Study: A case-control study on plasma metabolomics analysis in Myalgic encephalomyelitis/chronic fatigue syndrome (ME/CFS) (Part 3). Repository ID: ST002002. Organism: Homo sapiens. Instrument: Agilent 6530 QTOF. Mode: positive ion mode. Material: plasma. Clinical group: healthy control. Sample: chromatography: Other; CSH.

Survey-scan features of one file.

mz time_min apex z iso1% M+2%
270.020 0.08 2.7e3 - - -
205.085 0.11 8.3e3 - - -
138.123 0.11 3.5e3 - - -
139.120 0.13 3.5e3 - - -
380.275 0.13 2.6e3 - - -
239.222 0.15 6.2e3 - - -
228.107 0.15 3.4e3 - - -
214.089 0.17 4.1e3 - - -
212.195 0.18 3.5e3 - - -
308.205 0.20 2.3e3 - - -
224.127 0.22 3.2e3 - - -
140.073 0.22 2.6e3 - - -
561.944 0.22 2.4e3 - - -
350.299 0.24 6.5e3 - - -
125.093 0.24 6.1e3 - - -
241.221 0.24 3.0e3 - - -
246.243 0.24 2.8e3 - - -
135.081 0.25 3.0e3 - - -
391.281 0.25 2.9e3 - - -
168.120 0.26 2.9e3 - - -
222.117 0.27 3.8e3 - - -
276.196 0.27 3.0e3 - - -
206.097 0.27 2.8e3 - - -
167.018 0.27 2.7e3 - - -
350.293 0.27 6.3e3 - - -
152.049 0.27 3.8e3 - - -
125.093 0.30 7.0e3 - - -
214.093 0.30 3.3e3 - - -
380.277 0.30 2.9e3 - - -
214.090 0.31 3.7e3 - - -
167.014 0.31 2.8e3 - - -
208.120 0.31 2.8e3 - - -
231.137 0.31 2.4e3 - - -
350.298 0.32 6.8e3 - - -
241.218 0.32 2.8e3 - - -
224.127 0.32 2.8e3 - - -
226.212 0.34 3.1e3 - - -
125.089 0.35 5.7e3 - - -
222.114 0.35 3.0e3 - - -
308.205 0.36 2.6e3 - - -
